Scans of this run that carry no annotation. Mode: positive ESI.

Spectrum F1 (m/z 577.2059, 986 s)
237.1355 72
253.1261 89
295.1543 251
296.1569 66
393.0888 55
394.1496 53
535.3813 585
536.3802 91
559.2993 74
575.3314 999

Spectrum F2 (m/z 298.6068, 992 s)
111.1117 230
125.1472 271
191.0531 347
199.8963 189
209.1211 384
243.8342 340
250.8967 389
256.3001 310
263.1157 250
279.1885 999

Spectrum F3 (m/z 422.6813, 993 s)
134.1070 545
148.1224 145
195.1176 97
296.2617 125
322.2429 83
336.2715 999
337.2482 342
338.2630 86
350.2784 76
377.2467 106

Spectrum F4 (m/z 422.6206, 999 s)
134.1177 320
135.0942 55
148.1480 133
296.2175 60
322.2821 70
336.2586 999
337.2715 425
338.2650 57
350.2636 67
351.3071 70

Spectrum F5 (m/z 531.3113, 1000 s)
342.3005 254
349.1119 999
411.2648 202
469.2260 221
485.2144 380
488.4435 198
489.2892 248
512.4827 304
515.3182 230
529.4669 493

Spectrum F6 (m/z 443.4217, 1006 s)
261.0858 999
271.1900 149
301.1819 168
311.2981 168
345.1614 162
385.2954 148
399.2203 393
424.3637 271
425.2589 236
427.1649 263

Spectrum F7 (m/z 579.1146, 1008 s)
297.1804 149
347.1025 130
405.1875 284
533.2639 430
535.3578 171
559.4951 186
560.5182 231
575.3069 999
576.2872 354
577.4156 635

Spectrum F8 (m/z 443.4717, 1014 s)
259.2070 178
261.0954 999
309.1847 228
311.3190 284
384.1320 232
385.3007 243
397.2585 246
399.1188 382
425.2573 233
427.3055 181

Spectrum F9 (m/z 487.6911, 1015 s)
305.1376 781
315.0948 215
428.4031 197
429.2233 389
440.9383 188
441.3063 346
442.2826 227
445.2876 999
446.1680 258
471.3261 216

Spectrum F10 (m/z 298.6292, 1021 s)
121.0837 342
137.0844 392
141.0515 243
179.1155 690
186.0900 861
237.1479 513
252.2088 457
253.1062 999
279.1305 651
282.3035 255

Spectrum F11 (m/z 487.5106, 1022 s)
305.1121 974
315.1582 485
429.3394 336
441.2362 556
445.2384 999
446.2234 362
467.2869 217
468.3318 306
469.2039 289
485.3196 403

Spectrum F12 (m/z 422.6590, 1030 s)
134.1291 96
148.0847 137
195.0751 520
321.1288 192
322.2162 150
336.2899 999
337.2484 289
350.3063 156
375.1501 92
377.2846 519

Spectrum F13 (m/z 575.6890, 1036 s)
393.2491 999
405.2288 473
455.3270 560
517.3691 781
529.3099 815
530.2686 672
556.3651 468
557.3436 945
558.4142 549
559.1731 978

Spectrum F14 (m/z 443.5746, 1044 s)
159.0170 294
261.1023 999
271.1321 296
309.2324 232
337.1985 255
385.3091 258
399.3176 405
425.3154 522
426.3679 264
427.1809 205

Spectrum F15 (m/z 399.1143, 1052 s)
198.9859 624
293.0842 376
298.1050 383
299.1756 999
327.1676 392
352.1760 432
379.2522 497
381.2166 790
382.2493 691
383.3324 601

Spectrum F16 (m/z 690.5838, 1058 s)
232.1366 147
350.1731 719
351.1712 112
364.1988 378
365.1708 117
463.2509 259
477.2271 94
577.2721 999
578.2704 224
688.4166 118

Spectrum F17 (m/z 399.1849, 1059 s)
157.1090 439
217.0881 474
299.1624 999
327.3597 400
353.1399 405
356.0928 454
374.7141 452
376.2346 406
379.2439 395
381.2375 572

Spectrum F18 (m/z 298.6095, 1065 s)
195.0498 845
198.9669 991
251.0387 717
255.7859 967
268.8665 772
273.7850 929
276.7866 749
279.1693 813
280.1193 897
281.7405 999

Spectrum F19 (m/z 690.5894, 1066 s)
218.0481 96
232.1295 94
350.1559 505
351.1365 88
364.2148 511
463.2661 274
477.2537 125
577.2732 999
578.2620 243
688.3466 152

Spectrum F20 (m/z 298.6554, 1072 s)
217.0468 999
218.8902 563
273.9568 511
274.9776 400
275.7919 702
279.0828 819
282.9418 577
287.0194 488
295.7305 428
295.9471 491

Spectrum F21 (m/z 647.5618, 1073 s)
235.0480 94
291.0932 164
329.1764 185
347.2223 160
385.1956 295
386.2002 92
441.2595 999
442.3642 256
591.3563 418
592.3735 200

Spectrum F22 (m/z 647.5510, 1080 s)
291.0665 100
329.1552 156
347.1562 155
385.2027 341
386.2002 110
441.2952 999
442.2513 243
535.3712 101
591.3641 544
592.3097 113

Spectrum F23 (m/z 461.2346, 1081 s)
151.0843 148
181.1144 999
317.2354 176
319.1240 156
367.9329 172
368.3258 345
368.8709 154
370.4343 317
429.4413 320
437.7914 174

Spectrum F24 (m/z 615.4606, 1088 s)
337.2381 142
505.3272 152
506.3951 121
517.3122 129
523.4766 243
541.3026 169
559.3215 123
597.4310 999
598.4265 459
613.2588 153

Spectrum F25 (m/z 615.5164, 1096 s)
505.3877 157
523.4297 131
533.3153 128
534.2703 211
541.4783 177
596.3580 133
597.4156 999
598.0870 144
598.3976 308
613.3240 144

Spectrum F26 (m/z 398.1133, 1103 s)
251.2144 234
253.2108 412
271.1539 509
310.1559 504
337.2793 328
338.2605 337
363.2790 999
364.3346 360
378.2642 717
379.3514 272

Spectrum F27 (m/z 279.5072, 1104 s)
111.1323 264
131.0766 338
135.1160 251
149.1371 249
179.9995 301
208.1046 999
209.1582 331
219.0122 386
258.0406 555
260.8428 451

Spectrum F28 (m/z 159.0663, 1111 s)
115.0180 443
115.8704 58
141.9896 300
144.8343 50
148.9626 85
149.9465 999

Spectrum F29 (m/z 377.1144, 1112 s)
157.1057 271
159.1101 346
171.1145 293
197.1140 197
223.1307 209
249.1239 245
251.1512 999
252.2286 221
253.1792 185
293.1901 224

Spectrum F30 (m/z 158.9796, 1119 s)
107.0844 101
113.0750 137
114.9866 96
115.9814 144
140.0320 103
142.0041 232
148.9160 192
149.9578 999

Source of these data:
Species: Fungi
Mass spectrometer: amaZon X
Preparation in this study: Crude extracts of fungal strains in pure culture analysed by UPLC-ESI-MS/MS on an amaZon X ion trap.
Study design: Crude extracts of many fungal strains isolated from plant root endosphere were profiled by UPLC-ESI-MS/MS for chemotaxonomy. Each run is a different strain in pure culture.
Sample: material: crude extract of pure fungal culture; method: UPLC-ESI-MS/MS, amaZon X; setting: root endosphere isolate
Study: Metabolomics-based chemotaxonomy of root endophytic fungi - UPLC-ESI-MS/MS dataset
